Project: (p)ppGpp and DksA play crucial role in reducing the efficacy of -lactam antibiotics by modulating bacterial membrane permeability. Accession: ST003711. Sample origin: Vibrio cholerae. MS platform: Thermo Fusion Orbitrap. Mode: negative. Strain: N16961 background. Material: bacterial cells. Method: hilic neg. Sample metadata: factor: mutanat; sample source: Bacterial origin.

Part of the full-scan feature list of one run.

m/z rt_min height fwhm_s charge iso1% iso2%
160.9113 19.14 2.4e4 73 - - -
180.8399 19.14 6.7e3 18 - - -
141.0304 19.14 5.9e3 46 - - -
295.2029 19.14 5.1e3 42 - - -
352.9193 19.17 5.0e3 64 - - -
115.0399 19.20 4.7e4 25 - - -
229.0018 19.20 9.8e3 104 - - -
185.0819 19.20 7.8e3 53 - - -
158.0821 19.20 6.3e3 44 - - -
113.0242 19.22 1.3e4 61 - - -
155.0461 19.22 5.4e3 191 - - -
124.0402 19.25 1.4e4 511 - - -
113.0355 19.25 1.1e4 43 - - -
360.9324 19.25 4.9e3 65 - - -
87.0086 19.28 1.9e4 529 - - -
103.0399 19.28 8.5e3 107 - - -
171.8742 19.28 6.9e3 95 - - -
98.9667 19.31 4.8e4 14 - - -
111.0086 19.31 4.9e3 110 - - -
269.2124 19.34 2.2e4 761 - - -
232.9791 19.34 8.5e3 28 - - -
265.1481 19.37 5.4e4 11 1 15 -
134.8945 19.37 3.8e4 163 - - -
95.0249 19.37 1.2e4 168 - - -
309.1746 19.37 1.2e4 9 - - -
421.2268 19.37 7.8e3 7 - - -
395.1303 19.37 7.4e3 7 - - -
648.7910 19.37 6.1e3 30 - - -
295.2281 19.37 5.5e3 18 - - -
115.0511 19.37 5.4e3 18 - - -
353.2007 19.40 8.2e3 12 - - -
241.2174 19.43 4.0e4 11 - - -
293.1796 19.43 2.8e4 7 - - -
409.1460 19.43 1.8e4 9 - - -
297.2437 19.43 1.7e4 23 - - -
399.1171 19.43 6.3e3 7 - - -
83.0249 19.46 4.7e4 53 - - -
158.9117 19.46 2.9e4 91 - - -
423.1617 19.46 1.6e4 9 - - -
97.0405 19.46 1.3e4 46 - - -
267.2331 19.46 1.3e4 9 - - -
110.0358 19.46 8.6e3 60 - - -
271.2281 19.46 8.6e3 18 - - -
99.0198 19.46 7.2e3 67 - - -
460.9153 19.46 6.8e3 155 - - -
116.0252 19.46 4.9e3 30 - - -
269.2488 19.49 4.4e4 11 1 21 -
115.0399 19.49 4.1e4 41 - - -
220.9710 19.49 3.8e4 261 - - -
160.9113 19.49 2.8e4 34 - - -
228.0045 19.49 1.4e4 67 - - -
137.0355 19.49 1.3e4 205 - - -
299.2594 19.49 9.3e3 12 - - -
86.0245 19.49 9.0e3 37 - - -
202.9604 19.49 8.1e3 69 - - -
337.2056 19.49 7.1e3 12 - - -
152.0464 19.49 6.0e3 34 - - -
167.8775 19.52 1.8e4 164 - - -
125.0355 19.52 1.2e4 78 - - -
244.9612 19.52 9.3e3 156 - - -
107.0249 19.52 8.6e3 23 - - -
194.9058 19.52 8.1e3 57 - - -
123.0562 19.52 7.4e3 122 - - -
436.8707 19.52 7.2e3 116 - - -
114.9360 19.52 6.1e3 57 - - -
143.0712 19.55 3.4e4 60 - - -
109.0406 19.55 2.9e4 46 - - -
352.2132 19.55 2.8e4 14 1 30 -
224.1657 19.55 2.6e4 80 1 13 -
168.9805 19.55 1.1e4 271 - - -
235.1215 19.55 9.2e3 12 - - -
221.1548 19.55 9.2e3 18 - - -
136.0515 19.55 9.0e3 34 - - -
108.0201 19.55 7.6e3 44 - - -
121.0405 19.55 6.2e3 32 - - -
221.9706 19.55 6.0e3 34 - - -
139.0511 19.55 5.3e3 46 - - -
142.0409 19.55 4.9e3 20 - - -
234.1501 19.58 3.2e4 11 - - -
328.1687 19.58 2.1e4 14 1 23 40
118.0409 19.58 1.3e4 44 - - -
157.0519 19.58 1.2e4 20 - - -
311.2959 19.58 1.0e4 14 - - -
172.0628 19.58 9.9e3 27 - - -
134.0358 19.58 8.8e3 30 - - -
148.0259 19.58 8.4e3 37 - - -
130.0409 19.58 7.3e3 39 - - -
148.0515 19.58 7.0e3 34 - - -
338.8935 19.58 6.6e3 141 - - -
82.0296 19.58 6.5e3 41 - - -
666.0607 19.58 5.9e3 9 - - -
72.0089 19.58 5.4e3 67 - - -
324.9821 19.58 5.1e3 170 - - -
127.0511 19.58 4.9e3 34 - - -
215.0328 19.58 4.8e3 177 - - -
337.3115 19.61 1.1e4 12 - - -
122.0358 19.61 9.2e3 37 - - -
362.9381 19.61 8.2e3 310 - - -
401.3025 19.61 5.8e3 7 - - -
467.2441 19.64 1.8e4 9 - - -
169.8771 19.64 1.8e4 786 - - -
167.9832 19.64 1.6e4 331 - - -
222.9681 19.64 1.4e4 202 - - -
92.0252 19.64 9.9e3 99 - - -
178.0621 19.64 6.8e3 20 - - -
179.0381 19.67 4.0e4 133 - - -
172.9578 19.67 3.2e4 66 - - -
346.9284 19.67 1.1e4 16 - - -
408.9467 19.67 1.0e4 16 - - -
414.3592 19.67 1.0e4 16 - - -
206.1550 19.67 6.7e3 12 - - -
396.9021 19.67 6.5e3 20 - - -
151.0511 19.67 5.8e3 85 - - -
422.9615 19.67 5.3e3 12 - - -
105.0456 19.67 4.9e3 23 - - -
106.0409 19.70 3.4e4 39 - - -
91.0300 19.70 2.6e4 44 - - -
123.9019 19.70 2.3e4 43 - - -
382.8864 19.70 1.1e4 12 - - -
406.9495 19.70 1.0e4 18 - - -
132.0566 19.70 9.8e3 32 - - -
124.0514 19.70 6.4e3 76 - - -
404.9525 19.70 6.3e3 12 - - -
251.1483 19.70 5.6e3 27 - - -
378.8924 19.70 5.6e3 23 - - -
374.9856 19.70 5.5e3 9 - - -
414.8506 19.70 5.4e3 41 - - -
420.9652 19.70 5.3e3 18 - - -
173.9574 19.70 5.0e3 35 - - -
459.3271 19.73 2.0e4 16 1 33 -
125.9001 19.73 1.0e4 37 - - -
171.0676 19.73 8.3e3 20 - - -
458.7998 19.73 6.6e3 131 - - -
442.9077 19.73 6.5e3 14 - - -
144.0565 19.73 5.2e3 20 - - -
280.9380 19.73 5.0e3 34 - - -
136.9910 19.76 8.3e3 71 - - -
492.8368 19.76 7.2e3 113 - - -
416.8480 19.76 6.8e3 14 - - -
125.8991 19.76 6.3e3 60 - - -
344.9314 19.76 6.0e3 25 - - -
113.0606 19.76 5.4e3 195 - - -
367.3584 19.76 5.2e3 12 - - -
519.3484 19.78 8.9e3 11 - - -
409.3115 19.78 7.9e3 14 - - -
490.9149 19.78 5.2e3 14 - - -
384.8836 19.78 5.0e3 14 - - -
196.9943 19.81 1.4e4 90 - - -
120.0565 19.81 7.6e3 32 - - -
588.7514 19.81 5.8e3 76 - - -
116.9723 19.84 4.6e4 37 - - -
135.8946 19.84 9.4e3 83 - - -
492.7715 19.84 5.0e3 14 - - -
370.8334 19.87 1.9e4 740 - - -
127.0763 19.87 5.8e3 125 - - -
444.8232 19.87 5.7e3 101 - - -
558.8924 19.87 5.2e3 93 - - -
530.7926 19.87 4.9e3 60 - - -
156.0012 19.90 9.4e3 206 - - -
164.0208 19.90 8.0e3 58 - - -
154.9472 19.90 7.3e3 94 - - -
566.7696 19.90 5.4e3 64 - - -
460.7972 19.93 7.6e3 129 - - -
616.6759 19.93 6.0e3 11 - - -
189.0894 19.93 6.0e3 78 - - -
624.7466 19.93 5.4e3 81 - - -
350.8697 19.96 1.6e4 76 - - -
432.8155 19.96 1.1e4 60 - - -
542.7430 19.96 9.6e3 85 - - -
392.7971 19.96 8.1e3 78 - - -
78.9187 19.96 7.3e3 121 - - -
336.8881 19.96 5.0e3 146 - - -
312.8488 19.99 8.0e3 82 - - -
86.0245 19.99 5.5e3 23 - - -
252.9787 19.99 5.1e3 20 - - -
334.8958 20.02 1.3e4 73 - - -
372.8127 20.02 9.2e3 74 - - -
254.8907 20.02 8.7e3 51 - - -
522.7794 20.05 7.0e3 51 - - -
590.7490 20.05 4.8e3 37 - - -
368.8358 20.08 3.0e4 747 - - -
416.8412 20.08 7.4e3 67 - - -
171.0673 20.08 4.9e3 25 - - -
326.8252 20.11 2.4e4 90 - - -
468.7922 20.11 7.8e3 94 - - -
396.8388 20.11 6.1e3 82 - - -
582.6783 20.11 6.1e3 35 - - -
108.0213 20.11 5.2e3 83 - - -
638.7228 20.11 5.0e3 43 - - -
180.0877 20.11 4.8e3 25 - - -
116.9723 20.14 4.8e4 28 - - -
158.9700 20.14 4.7e4 48 - - -
134.9444 20.14 7.0e3 525 - - -
508.7275 20.14 5.2e3 50 - - -
98.9667 20.17 5.2e4 55 - - -
270.8588 20.17 4.3e4 142 - - -
252.8926 20.17 3.5e4 83 - - -
134.0470 20.17 2.4e4 12 - - -
272.8562 20.17 1.9e4 138 - - -
236.9186 20.17 1.8e4 78 - - -
262.8456 20.17 1.3e4 478 - - -
424.8024 20.17 1.2e4 90 - - -
92.9327 20.17 6.4e3 122 - - -
132.9000 20.17 6.1e3 76 - - -
514.8186 20.17 5.9e3 60 - - -
116.0796 20.17 5.5e3 9 - - -
434.7948 20.17 5.2e3 59 - - -
310.8513 20.20 1.6e4 94 - - -
408.8284 20.20 1.0e4 90 - - -
490.7741 20.20 8.8e3 64 - - -
368.7525 20.20 5.1e3 20 - - -
133.0141 20.23 3.7e4 7 - - -
128.0352 20.23 2.5e4 11 - - -
520.6959 20.23 5.9e3 85 - - -
136.8916 20.26 2.7e4 96 - - -
336.8366 20.26 7.1e3 74 - - -
394.7946 20.26 5.0e3 87 - - -
360.3122 20.29 4.8e4 9 1 21 -
160.9493 20.29 2.1e4 90 - - -
334.8384 20.29 2.1e4 74 - - -
94.9804 20.29 1.9e4 147 - - -
346.2964 20.29 1.3e4 7 - - -
394.8595 20.29 1.2e4 120 - - -
526.7690 20.29 8.3e3 74 - - -
506.8055 20.29 7.6e3 76 - - -
542.7251 20.29 5.5e3 51 - - -
622.7503 20.29 4.8e3 25 - - -
157.1233 20.32 3.8e4 89 - - -
296.8825 20.32 1.9e4 96 - - -
230.8453 20.32 1.5e4 87 - - -
428.7917 20.32 1.0e4 85 - - -
482.7035 20.32 7.5e3 64 - - -
116.9782 20.32 4.8e3 78 - - -
402.7559 20.35 9.0e3 99 - - -
336.8177 20.35 6.0e3 58 - - -
158.9700 20.38 5.2e4 57 - - -
236.8613 20.38 4.2e4 83 - - -
344.7913 20.38 2.6e4 124 - - -
370.8150 20.38 1.5e4 89 - - -
330.8147 20.38 1.3e4 121 - - -
318.8644 20.38 1.2e4 69 - - -
506.7481 20.38 9.2e3 80 - - -
214.8713 20.38 6.5e3 76 - - -
520.6777 20.38 6.5e3 87 - - -
354.8412 20.38 5.9e3 69 - - -
484.7585 20.38 5.4e3 78 - - -
196.9833 20.38 5.1e3 50 - - -
212.8741 20.41 1.5e4 99 - - -
372.7942 20.41 7.5e3 11 - - -
160.9681 20.41 5.4e3 71 - - -
530.7923 20.41 5.1e3 18 - - -
326.1108 20.41 4.8e3 92 - - -
328.8228 20.43 1.3e4 85 - - -
143.9784 20.43 5.9e3 21 - - -
108.0213 20.43 5.8e3 21 - - -
133.9496 20.43 4.9e3 20 - - -
220.8873 20.46 1.5e4 83 - - -
444.7658 20.46 1.4e4 115 - - -
400.7578 20.46 1.2e4 97 - - -
426.8004 20.46 6.9e3 41 - - -
418.7814 20.46 5.5e3 87 - - -
114.9801 20.49 4.7e4 67 - - -
238.8594 20.49 9.8e3 74 - - -
540.7455 20.49 7.7e3 103 - - -
468.7271 20.49 6.7e3 76 - - -
564.7069 20.49 6.2e3 58 - - -
410.8262 20.49 5.7e3 87 - - -
476.6877 20.49 5.5e3 41 - - -
228.8481 20.52 3.7e4 97 - - -
264.8429 20.52 9.8e3 152 - - -
484.7011 20.52 8.9e3 87 - - -
272.8381 20.55 2.0e4 94 - - -
408.7710 20.55 1.3e4 69 - - -
426.7940 20.55 7.4e3 124 - - -
328.9006 20.55 6.1e3 12 - - -
508.7456 20.55 5.9e3 80 - - -
348.7863 20.58 8.3e3 117 - - -
466.7296 20.58 6.9e3 101 - - -
306.8535 20.58 5.8e3 146 - - -
544.7223 20.58 5.8e3 94 - - -
286.8069 20.61 1.1e4 96 - - -
274.8355 20.61 1.0e4 85 - - -
312.7915 20.61 1.0e4 101 - - -
212.9574 20.61 8.9e3 85 - - -
294.8199 20.61 8.5e3 74 - - -
580.6807 20.61 6.3e3 90 - - -
556.6938 20.61 6.0e3 16 - - -
136.9414 20.61 5.9e3 12 - - -
442.7684 20.64 1.9e4 82 - - -
328.8174 20.64 1.5e4 129 - - -
116.9594 20.64 1.4e4 101 - - -
518.6984 20.64 9.6e3 89 - - -
482.7610 20.64 7.7e3 85 - - -
498.7350 20.64 7.5e3 57 - - -
434.7553 20.64 6.3e3 117 - - -
566.7044 20.64 5.9e3 85 - - -
368.7525 20.64 5.1e3 46 - - -
134.9255 20.67 3.8e4 136 - - -
410.7687 20.67 9.2e3 85 - - -
384.7266 20.67 7.5e3 74 - - -
386.7814 20.67 7.0e3 89 - - -
444.7478 20.67 6.1e3 78 - - -
108.0214 20.67 6.0e3 14 - - -
384.7839 20.70 9.7e3 94 - - -
306.7754 20.70 6.1e3 62 - - -
346.7886 20.73 2.2e4 117 - - -
169.8770 20.73 9.4e3 14 - - -
250.8091 20.73 8.9e3 67 - - -
74.9617 20.73 6.3e3 103 - - -
298.8617 20.73 5.3e3 55 - - -
161.9445 20.76 1.5e4 126 - - -
422.7188 20.76 8.9e3 113 - - -
360.7395 20.76 6.1e3 92 - - -
120.0565 20.76 5.7e3 39 - - -
444.6824 20.76 5.5e3 50 - - -
418.7240 20.79 1.3e4 99 - - -
338.7754 20.79 1.2e4 142 - - -
460.6565 20.79 6.7e3 83 - - -
458.6591 20.79 5.9e3 60 - - -
420.7787 20.79 5.5e3 142 - - -
244.9824 20.79 4.9e3 21 - - -
302.7807 20.82 1.7e4 89 - - -
304.7729 20.82 1.4e4 113 - - -
502.7244 20.82 6.8e3 106 - - -
118.9181 20.82 5.0e3 174 - - -
404.7470 20.85 1.3e4 69 - - -
496.6334 20.85 6.4e3 99 - - -
574.6623 20.85 4.9e3 43 - - -
230.8403 20.88 1.8e4 99 - - -
376.7134 20.88 7.8e3 105 - - -
159.9652 20.91 2.0e4 113 - - -
304.7782 20.91 1.4e4 83 - - -
460.7139 20.91 6.4e3 106 - - -
232.8374 20.94 1.6e4 101 - - -
534.6463 20.94 6.7e3 55 - - -
406.7447 20.94 6.3e3 48 - - -
452.6436 20.94 5.5e3 48 - - -
246.8142 20.97 4.0e4 108 - - -
90.9357 20.97 2.0e4 108 - - -
136.9225 20.97 1.3e4 115 - - -
378.7110 20.97 8.5e3 74 - - -
436.6694 20.97 6.1e3 82 - - -
558.6337 20.97 6.0e3 64 - - -
534.5891 20.97 5.2e3 67 - - -
346.7706 21.00 1.3e4 78 - - -
348.7680 21.00 9.5e3 66 - - -
288.8041 21.00 9.3e3 73 - - -
552.6137 21.00 7.0e3 62 - - -
386.7240 21.00 6.6e3 94 - - -
458.7165 21.00 6.3e3 39 - - -
434.6719 21.00 5.5e3 32 - - -
592.6310 21.00 5.3e3 85 - - -
420.7213 21.03 1.8e4 106 - - -
310.7940 21.03 1.7e4 82 - - -
516.7011 21.03 7.1e3 97 - - -
542.6599 21.03 6.6e3 94 - - -
99.0450 21.03 6.4e3 28 - - -
446.7634 21.03 5.9e3 124 - - -
320.7469 21.06 2.8e4 103 - - -
380.7026 21.06 1.0e4 96 - - -
382.7001 21.06 7.5e3 112 - - -
378.7052 21.06 6.7e3 112 - - -
556.6363 21.06 4.9e3 44 - - -
322.7441 21.08 3.3e4 110 - - -
248.8114 21.08 3.1e4 110 - - -
474.6905 21.08 5.5e3 82 - - -
394.7368 21.08 5.3e3 67 - - -
478.6794 21.11 8.0e3 82 - - -
592.5482 21.11 6.2e3 34 - - -
572.5817 21.11 6.2e3 76 - - -
108.0214 21.11 6.0e3 25 - - -
550.6189 21.11 5.9e3 62 - - -
450.6460 21.11 5.4e3 51 - - -
134.8945 21.14 5.2e4 9 - - -
308.7675 21.14 8.0e3 115 - - -
480.6771 21.14 6.1e3 89 - - -
135.9208 21.17 5.4e4 41 - - -
576.6579 21.17 5.6e3 62 - - -
326.7391 21.17 5.2e3 39 - - -
518.6151 21.17 5.2e3 34 - - -
243.0062 21.17 4.8e3 37 - - -
306.7702 21.20 1.4e4 92 - - -
436.7526 21.20 7.9e3 136 - - -
400.6716 21.20 5.2e3 50 - - -
356.7416 21.20 5.0e3 12 - - -
322.8015 21.23 7.9e3 136 - - -
320.8042 21.23 7.8e3 119 - - -
93.0092 21.23 4.9e3 27 - - -
324.7415 21.26 1.5e4 98 - - -
492.6566 21.26 7.3e3 110 - - -
398.7314 21.29 6.0e3 106 - - -
666.4809 21.29 5.1e3 62 - - -
362.7368 21.32 5.6e3 69 - - -
544.5995 21.32 5.4e3 53 - - -
134.8945 21.35 4.3e4 20 - - -
494.6538 21.35 1.2e4 110 - - -
470.6093 21.38 1.7e4 112 - - -
646.4969 21.38 6.0e3 39 - - -
154.9472 21.38 5.2e3 73 - - -
396.6767 21.41 1.9e4 96 - - -
